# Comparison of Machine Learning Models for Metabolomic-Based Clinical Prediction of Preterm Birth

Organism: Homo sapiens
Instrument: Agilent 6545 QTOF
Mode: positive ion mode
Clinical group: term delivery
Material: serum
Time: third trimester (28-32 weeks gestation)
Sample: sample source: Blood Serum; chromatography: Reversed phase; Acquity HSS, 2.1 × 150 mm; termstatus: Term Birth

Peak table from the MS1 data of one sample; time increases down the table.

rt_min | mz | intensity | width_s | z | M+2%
4.58 | 777.448 | 6.2e2 | 20 | - | -
4.59 | 566.329 | 3.7e3 | 11 | 1 | -
4.59 | 218.174 | 1.8e3 | 3 | - | -
4.59 | 986.572 | 1.3e3 | 17 | - | -
4.59 | 358.209 | 1.3e3 | 4 | - | -
4.59 | 111.080 | 9.0e2 | 8 | - | -
4.60 | 257.135 | 2.5e3 | 3 | 1 | -
4.60 | 196.096 | 7.8e2 | 6 | - | -
4.60 | 206.079 | 7.2e2 | 4 | - | -
4.60 | 323.122 | 7.0e2 | 5 | - | -
4.60 | 605.341 | 6.1e2 | 15 | 2 | -
4.60 | 930.547 | 2.0e3 | 12 | - | -
4.60 | 199.131 | 1.5e3 | 4 | - | -
4.60 | 273.130 | 1.4e3 | 7 | - | -
4.60 | 586.859 | 7.0e2 | 12 | - | -
4.61 | 255.119 | 3.6e3 | 5 | 1 | -
4.61 | 237.160 | 9.8e2 | 4 | - | -
4.61 | 481.276 | 7.1e2 | 5 | - | -
4.61 | 389.203 | 6.2e2 | 4 | - | -
4.62 | 209.078 | 3.2e3 | 6 | - | -
4.62 | 402.235 | 1.8e3 | 4 | 1 | -
4.62 | 347.166 | 1.4e3 | 7 | 1 | -
4.62 | 245.086 | 1.1e3 | 4 | - | -
4.62 | 586.357 | 9.2e2 | 13 | - | -
4.62 | 337.211 | 5.9e2 | 5 | - | -
4.62 | 239.070 | 4.2e3 | 4 | 1 | -
4.62 | 193.082 | 3.2e3 | 5 | - | -
4.62 | 138.062 | 1.6e3 | 5 | - | -
4.62 | 251.146 | 1.2e3 | 2 | 2 | -
4.62 | 143.060 | 8.6e2 | 4 | - | -
4.62 | 287.150 | 6.4e2 | 3 | - | -
4.63 | 104.044 | 3.0e3 | 4 | - | -
4.63 | 393.180 | 7.4e2 | 4 | - | -
4.63 | 114.091 | 6.5e2 | 4 | - | -
4.63 | 393.196 | 6.2e2 | 3 | - | -
4.63 | 58.065 | 2.8e3 | 4 | - | -
4.63 | 97.065 | 1.1e3 | 8 | - | -
4.63 | 211.143 | 7.5e2 | 4 | - | -
4.64 | 265.104 | 1.6e3 | 5 | - | -
4.64 | 118.051 | 1.2e3 | 4 | - | -
4.65 | 221.078 | 1.5e3 | 5 | - | -
4.65 | 144.549 | 1.3e3 | 7 | - | -
4.65 | 451.250 | 1.1e3 | 4 | - | -
4.65 | 124.036 | 6.9e2 | 6 | - | -
4.65 | 311.079 | 6.6e2 | 6 | - | -
4.65 | 929.545 | 4.2e3 | 12 | - | -
4.65 | 203.044 | 1.1e3 | 3 | - | -
4.65 | 135.080 | 9.0e2 | 7 | - | -
4.65 | 143.069 | 7.8e2 | 4 | - | -
4.65 | 252.159 | 7.2e2 | 3 | - | -
4.66 | 139.075 | 1.4e3 | 5 | - | -
4.66 | 469.277 | 1.1e3 | 6 | - | -
4.66 | 137.096 | 8.6e2 | 6 | - | -
4.66 | 641.892 | 7.5e2 | 10 | 2 | -
4.66 | 192.101 | 1.7e3 | 4 | - | -
4.66 | 234.122 | 1.4e3 | 4 | - | -
4.67 | 195.099 | 4.5e3 | 5 | - | -
4.67 | 622.355 | 8.0e2 | 21 | - | -
4.67 | 263.124 | 6.0e2 | 4 | - | -
4.67 | 931.544 | 5.9e2 | 16 | - | -
4.67 | 205.044 | 9.8e2 | 3 | - | -
4.67 | 307.099 | 8.1e2 | 3 | - | -
4.68 | 183.062 | 3.0e3 | 4 | - | -
4.68 | 672.879 | 9.9e2 | 15 | - | -
4.68 | 400.219 | 6.0e2 | 5 | - | -
4.68 | 233.114 | 2.9e3 | 3 | - | -
4.68 | 663.874 | 1.2e3 | 12 | 2 | -
4.69 | 207.098 | 3.4e3 | 5 | - | -
4.70 | 420.294 | 7.1e2 | 3 | - | -
4.70 | 244.084 | 7.1e2 | 4 | - | -
4.70 | 283.151 | 4.7e3 | 5 | 1 | -
4.70 | 211.057 | 1.6e3 | 4 | - | -
4.70 | 350.224 | 1.2e3 | 11 | 2 | -
4.70 | 719.910 | 1.1e3 | 9 | 2 | -
4.70 | 678.396 | 1.1e3 | 16 | - | -
4.70 | 369.197 | 7.1e2 | 9 | - | -
4.70 | 697.424 | 6.1e2 | 14 | 2 | -
4.71 | 163.549 | 2.3e3 | 4 | 2 | -
4.71 | 728.413 | 1.4e3 | 10 | 2 | -
4.71 | 699.439 | 9.8e2 | 8 | 1 | -
4.71 | 291.080 | 8.4e2 | 3 | - | -
4.71 | 671.876 | 6.1e2 | 12 | 2 | -
4.71 | 257.135 | 2.4e3 | 4 | - | -
4.71 | 250.143 | 2.2e3 | 3 | - | -
4.71 | 399.156 | 2.0e3 | 7 | 1 | -
4.71 | 169.086 | 1.9e3 | 4 | - | -
4.71 | 143.118 | 1.5e3 | 3 | - | -
4.71 | 775.444 | 1.4e3 | 12 | - | -
4.71 | 471.736 | 1.2e3 | 3 | 2 | -
4.71 | 213.073 | 9.0e2 | 4 | - | -
4.71 | 261.156 | 7.4e2 | 3 | - | -
4.72 | 386.203 | 3.5e3 | 3 | 1 | -
4.72 | 143.036 | 1.0e3 | 4 | - | -
4.72 | 289.101 | 8.8e2 | 4 | - | -
4.72 | 587.336 | 8.0e2 | 12 | - | -
4.72 | 673.380 | 7.4e2 | 15 | - | -
4.72 | 531.801 | 7.1e2 | 8 | 2 | -
4.72 | 719.408 | 1.7e3 | 16 | - | -
4.72 | 223.110 | 1.6e3 | 3 | - | -
4.72 | 783.947 | 1.3e3 | 10 | 2 | -
4.72 | 103.054 | 1.1e3 | 3 | - | -
4.72 | 615.346 | 6.2e2 | 21 | - | -
4.72 | 734.421 | 6.0e2 | 22 | - | -
4.73 | 569.313 | 3.4e3 | 3 | 1 | -
4.73 | 335.135 | 2.3e3 | 3 | - | -
4.73 | 211.131 | 1.5e3 | 4 | - | -
4.73 | 268.151 | 6.0e2 | 4 | - | -
4.73 | 774.942 | 1.3e3 | 10 | 1 | -
4.73 | 283.114 | 1.2e3 | 7 | - | -
4.73 | 789.463 | 1.0e3 | 16 | - | -
4.73 | 727.410 | 8.1e2 | 12 | 2 | -
4.73 | 806.461 | 7.3e2 | 13 | - | -
4.73 | 783.444 | 7.0e2 | 12 | - | -
4.73 | 690.797 | 5.9e2 | 4 | 2 | -
4.74 | 265.121 | 1.4e3 | 3 | - | -
4.74 | 219.099 | 8.7e2 | 4 | - | -
4.74 | 750.425 | 7.4e2 | 18 | - | -
4.74 | 733.423 | 7.2e2 | 23 | - | -
4.75 | 921.428 | 1.9e3 | 3 | - | -
4.75 | 945.565 | 1.7e3 | 16 | - | -
4.75 | 452.736 | 1.2e3 | 5 | - | -
4.75 | 616.739 | 1.1e3 | 4 | 2 | -
4.75 | 701.787 | 7.9e2 | 3 | 2 | -
4.75 | 416.749 | 6.4e2 | 10 | - | -
4.75 | 238.143 | 5.9e2 | 3 | - | -
4.75 | 608.756 | 3.2e3 | 3 | 2 | -
4.75 | 461.218 | 1.9e3 | 3 | 2 | -
4.75 | 480.191 | 7.4e2 | 3 | 2 | -
4.75 | 343.135 | 6.9e2 | 3 | - | -
4.75 | 619.748 | 6.6e2 | 3 | 2 | -
4.75 | 643.370 | 6.3e2 | 13 | - | -
4.75 | 216.099 | 6.2e2 | 3 | - | -
4.75 | 257.089 | 5.9e2 | 3 | - | -
4.75 | 638.382 | 5.9e2 | 14 | - | -
4.76 | 597.766 | 3.4e3 | 3 | 2 | -
4.76 | 383.130 | 2.6e3 | 4 | 1 | -
4.76 | 411.495 | 1.9e3 | 3 | 3 | -
4.76 | 304.180 | 8.8e2 | 10 | - | -
4.76 | 320.463 | 8.5e2 | 3 | 3 | -
4.76 | 782.944 | 7.6e2 | 14 | - | -
4.76 | 323.122 | 6.3e2 | 4 | - | -
4.76 | 677.397 | 2.5e3 | 12 | - | -
4.76 | 405.758 | 1.2e3 | 11 | 2 | -
4.77 | 525.739 | 3.9e3 | 3 | 2 | -
4.77 | 363.478 | 2.0e3 | 3 | 3 | -
4.77 | 839.481 | 1.4e3 | 11 | 1 | -
4.77 | 536.730 | 1.2e3 | 3 | 2 | -
4.77 | 414.234 | 1.2e3 | 19 | - | -
4.77 | 838.978 | 6.5e2 | 12 | - | -
4.77 | 554.249 | 2.8e3 | 3 | 2 | -
4.77 | 253.140 | 2.7e3 | 7 | 1 | -
4.77 | 544.712 | 1.5e3 | 3 | 2 | -
4.77 | 573.223 | 1.2e3 | 3 | - | -
4.78 | 382.484 | 1.9e3 | 3 | 3 | -
4.78 | 592.345 | 9.4e2 | 14 | - | -
4.78 | 398.162 | 8.6e2 | 8 | - | -
4.78 | 726.414 | 7.8e2 | 13 | - | -
4.78 | 495.275 | 5.9e2 | 4 | - | -
4.78 | 121.088 | 2.3e3 | 3 | - | -
4.78 | 234.148 | 7.0e2 | 4 | - | -
4.78 | 642.870 | 6.4e2 | 13 | - | -
4.79 | 255.120 | 4.0e3 | 4 | 1 | -
4.79 | 838.479 | 8.7e2 | 13 | - | -
4.79 | 231.099 | 8.2e2 | 8 | - | -
4.79 | 261.068 | 6.1e2 | 4 | - | -
4.79 | 573.724 | 6.1e2 | 4 | - | -
4.80 | 209.114 | 3.1e3 | 8 | - | -
4.80 | 674.252 | 1.9e3 | 4 | 2 | -
4.80 | 830.476 | 1.5e3 | 14 | 2 | -
4.80 | 126.593 | 1.1e3 | 4 | - | -
4.80 | 839.982 | 1.0e3 | 11 | - | -
4.80 | 227.087 | 8.9e2 | 9 | - | -
4.80 | 894.512 | 6.8e2 | 16 | - | -
4.80 | 345.150 | 1.4e3 | 4 | - | -
4.80 | 895.015 | 1.3e3 | 10 | 1 | -
4.80 | 127.074 | 1.1e3 | 7 | - | -
4.80 | 698.404 | 8.0e2 | 12 | 2 | -
4.80 | 189.050 | 6.7e2 | 4 | - | -
4.80 | 132.039 | 6.7e2 | 4 | - | -
4.81 | 269.135 | 4.8e3 | 5 | 1 | -
4.81 | 449.837 | 2.2e3 | 4 | 3 | -
4.81 | 432.707 | 1.6e3 | 3 | 2 | -
4.81 | 391.192 | 1.2e3 | 7 | - | -
4.81 | 451.680 | 1.1e3 | 3 | 2 | -
4.81 | 301.457 | 1.0e3 | 3 | 3 | -
4.81 | 677.260 | 1.0e3 | 4 | 2 | -
4.81 | 831.479 | 9.0e2 | 15 | - | -
4.81 | 306.205 | 3.2e3 | 3 | 1 | -
4.81 | 161.057 | 2.2e3 | 3 | - | -
4.81 | 565.226 | 9.7e2 | 3 | 2 | -
4.81 | 887.013 | 6.7e2 | 11 | 2 | -
4.82 | 165.088 | 3.2e3 | 3 | 1 | -
4.82 | 122.059 | 1.5e3 | 3 | - | -
4.82 | 576.215 | 7.5e2 | 3 | - | -
4.82 | 894.014 | 7.2e2 | 16 | - | -
4.82 | 260.139 | 6.9e2 | 3 | - | -
4.82 | 676.669 | 6.2e2 | 4 | 3 | -
4.82 | 886.389 | 6.1e2 | 3 | - | -
4.82 | 197.078 | 1.6e3 | 4 | - | -
4.82 | 215.125 | 1.5e3 | 4 | - | -
4.82 | 252.127 | 6.2e2 | 13 | - | -
4.83 | 895.516 | 1.1e3 | 11 | - | -
4.83 | 123.080 | 2.1e3 | 5 | - | -
4.83 | 318.165 | 1.2e3 | 4 | - | -
4.83 | 886.010 | 9.9e2 | 11 | 2 | -
4.83 | 951.051 | 9.9e2 | 10 | - | -
4.83 | 594.844 | 9.4e2 | 16 | - | -
4.83 | 753.939 | 8.2e2 | 9 | - | -
4.83 | 837.482 | 6.6e2 | 17 | 2 | -
4.83 | 203.065 | 6.5e2 | 6 | - | -
4.83 | 263.124 | 6.0e2 | 5 | - | -
4.84 | 613.339 | 1.3e3 | 3 | 1 | -
4.84 | 95.086 | 1.3e3 | 4 | - | -
4.84 | 538.808 | 1.3e3 | 16 | 1 | -
4.84 | 580.345 | 1.1e3 | 8 | 1 | -
4.84 | 151.075 | 7.6e2 | 4 | - | -
4.84 | 297.180 | 2.3e3 | 4 | 1 | -
4.84 | 941.544 | 1.1e3 | 13 | 2 | -
4.84 | 233.114 | 9.3e2 | 6 | - | -
4.84 | 224.126 | 7.0e2 | 4 | - | -
4.84 | 527.817 | 6.6e2 | 17 | - | -
4.85 | 421.239 | 4.1e3 | 6 | 1 | -
4.85 | 957.572 | 2.3e3 | 16 | - | -
4.85 | 788.465 | 1.7e3 | 16 | - | -
4.85 | 201.112 | 1.5e3 | 3 | - | -
4.85 | 997.579 | 9.1e2 | 13 | - | -
4.85 | 455.261 | 6.9e2 | 3 | - | -
4.86 | 172.133 | 2.3e3 | 7 | - | -
4.86 | 157.085 | 1.5e3 | 6 | - | -
4.86 | 461.292 | 1.1e3 | 12 | - | -
4.86 | 109.101 | 1.1e3 | 8 | - | -
4.86 | 137.060 | 9.5e2 | 3 | - | -
4.86 | 754.439 | 6.2e2 | 14 | - | -
4.86 | 247.054 | 2.1e3 | 4 | - | -
4.86 | 950.549 | 1.1e3 | 12 | 1 | -
4.86 | 141.536 | 9.2e2 | 4 | - | -
4.86 | 323.122 | 5.8e2 | 3 | - | -
4.87 | 207.098 | 3.5e3 | 4 | 1 | -
4.87 | 846.506 | 3.4e3 | 19 | 1 | 16
4.87 | 135.091 | 6.5e2 | 3 | - | -
4.87 | 212.125 | 2.0e3 | 8 | - | -
4.87 | 483.275 | 1.3e3 | 13 | 2 | -
4.87 | 98.044 | 9.5e2 | 3 | - | -
4.87 | 472.283 | 6.9e2 | 13 | 2 | -
4.87 | 271.060 | 6.7e2 | 3 | - | -
4.88 | 229.104 | 3.7e3 | 6 | 1 | -
4.88 | 942.546 | 9.3e2 | 12 | - | -
4.88 | 997.078 | 7.4e2 | 10 | 1 | -
4.88 | 200.059 | 7.3e2 | 3 | - | -
4.88 | 352.164 | 2.2e3 | 3 | 1 | -
4.88 | 317.155 | 1.3e3 | 9 | - | -
4.88 | 372.225 | 1.3e3 | 3 | - | -
4.88 | 900.529 | 7.5e2 | 20 | - | -
4.88 | 257.135 | 7.3e2 | 3 | - | -
4.88 | 461.794 | 6.0e2 | 13 | - | -
4.89 | 594.343 | 1.6e3 | 16 | - | -
4.89 | 958.573 | 1.3e3 | 17 | - | -
4.89 | 315.137 | 1.1e3 | 3 | - | -
4.89 | 140.107 | 6.2e2 | 4 | - | -
4.89 | 809.972 | 5.9e2 | 12 | 2 | -
4.89 | 691.412 | 7.2e2 | 22 | - | -
4.89 | 948.549 | 6.2e2 | 17 | 2 | -
4.91 | 703.413 | 9.2e2 | 13 | 1 | -
4.91 | 539.311 | 1.4e3 | 10 | - | -
4.91 | 516.826 | 1.0e3 | 11 | 2 | -
4.92 | 483.289 | 1.1e3 | 3 | - | -
4.92 | 167.106 | 9.6e2 | 7 | - | -
4.92 | 809.472 | 8.9e2 | 13 | - | -
4.92 | 182.190 | 8.8e2 | 4 | - | -
4.92 | 182.087 | 7.6e2 | 9 | - | -
4.92 | 268.151 | 3.4e3 | 4 | 1 | -
4.92 | 899.533 | 1.0e3 | 16 | - | -
4.92 | 297.093 | 6.4e2 | 3 | - | -
4.92 | 133.099 | 6.1e2 | 3 | - | -
4.93 | 649.877 | 1.4e3 | 15 | 2 | -
4.93 | 486.189 | 7.9e2 | 4 | 2 | -
4.93 | 199.131 | 6.2e2 | 3 | - | -
4.93 | 199.094 | 2.4e3 | 4 | - | -
4.93 | 340.177 | 1.2e3 | 3 | 2 | -
4.93 | 971.371 | 8.2e2 | 3 | 1 | -
4.94 | 265.140 | 8.3e2 | 12 | - | -
4.94 | 657.374 | 6.5e2 | 5 | 2 | -
4.94 | 124.534 | 7.8e2 | 3 | - | -
4.95 | 706.414 | 8.3e2 | 13 | - | -
4.95 | 636.371 | 7.6e2 | 19 | - | -
4.96 | 572.360 | 7.7e2 | 15 | - | -
4.96 | 178.086 | 7.5e2 | 4 | - | -
4.96 | 435.218 | 7.2e2 | 6 | - | -
4.96 | 920.538 | 6.6e2 | 12 | - | -
4.96 | 109.064 | 2.2e3 | 4 | - | -
4.96 | 183.101 | 9.9e2 | 4 | - | -
4.96 | 238.143 | 7.1e2 | 3 | - | -
4.97 | 140.094 | 4.2e3 | 3 | - | -
4.97 | 169.086 | 1.9e3 | 4 | - | -
4.97 | 121.089 | 8.5e2 | 4 | - | -
4.97 | 140.596 | 7.8e2 | 3 | - | -
4.97 | 210.110 | 6.8e2 | 5 | - | -
4.98 | 465.265 | 2.5e3 | 5 | 1 | -
4.98 | 213.146 | 1.5e3 | 3 | - | -
4.98 | 742.301 | 7.8e2 | 3 | - | -
4.99 | 705.412 | 1.6e3 | 16 | - | -
4.99 | 761.448 | 1.5e3 | 14 | 2 | -
4.99 | 817.482 | 1.0e3 | 14 | - | -
4.99 | 165.089 | 9.3e2 | 8 | - | -
4.99 | 814.481 | 6.8e2 | 15 | 1 | -
4.99 | 976.573 | 6.1e2 | 10 | - | -
5.00 | 747.439 | 7.3e2 | 20 | - | -
5.00 | 196.094 | 6.8e2 | 6 | - | -
5.00 | 207.099 | 3.4e3 | 5 | - | -
5.00 | 231.122 | 1.8e3 | 3 | - | -
5.00 | 281.098 | 1.4e3 | 5 | - | -
5.00 | 164.557 | 8.6e2 | 4 | - | -
5.01 | 760.945 | 1.5e3 | 14 | - | -
5.01 | 175.073 | 1.2e3 | 4 | - | -
5.02 | 705.912 | 1.3e3 | 13 | - | -
5.02 | 372.224 | 7.5e2 | 3 | - | -
5.03 | 362.189 | 1.2e3 | 3 | - | -
5.03 | 213.110 | 1.1e3 | 5 | - | -
5.04 | 153.090 | 2.9e3 | 4 | - | -
5.04 | 872.515 | 1.5e3 | 14 | 1 | -
5.04 | 279.119 | 1.3e3 | 5 | - | -
5.04 | 125.541 | 1.1e3 | 4 | - | -
5.04 | 928.549 | 9.1e2 | 14 | - | -
5.04 | 188.128 | 8.1e2 | 4 | - | -
5.04 | 181.084 | 1.8e3 | 4 | - | -
5.04 | 361.182 | 1.3e3 | 8 | - | -
5.05 | 239.088 | 4.7e3 | 4 | 1 | -
5.05 | 114.091 | 1.2e3 | 3 | - | -
5.05 | 167.038 | 8.2e2 | 4 | - | -
5.05 | 255.053 | 6.7e2 | 4 | - | -
5.05 | 816.480 | 1.5e3 | 14 | 2 | -
5.05 | 171.101 | 1.3e3 | 4 | - | -
5.05 | 873.015 | 1.0e3 | 12 | - | -
5.05 | 823.485 | 6.0e2 | 15 | - | -
5.07 | 158.063 | 7.5e2 | 4 | - | -
5.07 | 219.098 | 2.5e3 | 3 | 1 | -
5.07 | 984.582 | 6.1e2 | 15 | - | -
5.08 | 199.094 | 4.0e3 | 3 | 1 | -
5.08 | 927.548 | 1.3e3 | 15 | - | -
5.08 | 872.012 | 1.3e3 | 14 | - | -
5.08 | 983.080 | 1.0e3 | 13 | - | -
5.08 | 401.176 | 9.0e2 | 4 | - | -
5.08 | 879.520 | 6.3e2 | 16 | - | -
5.09 | 359.166 | 9.7e2 | 4 | - | -
5.09 | 928.049 | 1.3e3 | 13 | - | -
5.09 | 317.155 | 9.0e2 | 4 | - | -
5.09 | 221.078 | 7.9e2 | 8 | - | -
5.10 | 177.088 | 2.0e3 | 3 | - | -
5.10 | 212.059 | 1.9e3 | 5 | - | -
5.10 | 150.089 | 1.6e3 | 12 | - | -
5.10 | 104.043 | 1.5e3 | 6 | - | -
5.10 | 509.291 | 1.3e3 | 5 | 1 | -
5.10 | 984.083 | 7.4e2 | 12 | - | -
5.11 | 124.557 | 2.9e3 | 6 | - | -
5.11 | 167.594 | 6.9e2 | 4 | - | -
5.12 | 189.089 | 3.8e3 | 3 | 1 | -
5.12 | 251.184 | 3.6e3 | 5 | 1 | -
5.12 | 335.136 | 2.3e3 | 5 | 1 | -
5.12 | 145.070 | 2.0e3 | 6 | - | -
5.12 | 213.146 | 1.9e3 | 3 | - | -
5.12 | 232.985 | 1.6e3 | 8 | - | -
5.12 | 125.096 | 9.8e2 | 9 | - | -
5.12 | 384.202 | 8.4e2 | 3 | - | -
5.13 | 287.145 | 1.8e3 | 13 | - | -
5.13 | 983.582 | 1.4e3 | 13 | - | -
5.14 | 267.994 | 6.0e2 | 9 | - | -
5.15 | 483.292 | 8.0e2 | 4 | - | -
5.15 | 594.360 | 7.0e2 | 4 | - | -
5.16 | 167.070 | 8.0e2 | 4 | - | -
5.16 | 663.265 | 6.4e2 | 4 | 2 | -
5.16 | 109.101 | 6.3e2 | 6 | - | -
5.16 | 990.586 | 6.2e2 | 16 | - | -
5.17 | 247.093 | 1.9e3 | 3 | 1 | -
5.17 | 157.133 | 1.7e3 | 3 | - | -
5.19 | 249.109 | 1.8e3 | 5 | 1 | -
5.19 | 256.164 | 1.2e3 | 3 | - | -
5.19 | 291.111 | 2.7e3 | 11 | - | -
5.19 | 406.214 | 7.8e2 | 4 | - | -
5.19 | 131.085 | 7.0e2 | 3 | - | -
5.19 | 567.297 | 6.3e2 | 6 | 2 | -
5.20 | 313.124 | 7.4e2 | 4 | - | -
5.20 | 164.104 | 3.2e3 | 3 | - | -
5.20 | 240.120 | 2.1e3 | 3 | - | -
5.21 | 267.156 | 2.7e3 | 3 | 1 | -
5.21 | 405.208 | 1.3e3 | 8 | - | -
5.21 | 224.126 | 9.7e2 | 4 | - | -
5.21 | 147.102 | 6.7e2 | 3 | - | -
5.21 | 135.044 | 1.2e3 | 4 | - | -
5.21 | 553.318 | 8.1e2 | 6 | 1 | -
5.22 | 167.106 | 9.6e2 | 3 | - | -
5.22 | 188.083 | 7.9e2 | 3 | - | -
5.22 | 107.512 | 7.0e2 | 3 | - | -
5.23 | 263.124 | 2.0e3 | 3 | - | -
5.24 | 194.117 | 1.8e3 | 3 | - | -
5.24 | 208.130 | 1.1e3 | 5 | - | -
5.24 | 217.106 | 2.0e3 | 4 | - | -
5.24 | 173.080 | 6.9e2 | 4 | - | -
5.25 | 207.158 | 2.1e3 | 11 | - | -
5.25 | 317.192 | 3.9e3 | 9 | 1 | -
5.25 | 403.192 | 1.2e3 | 3 | - | -
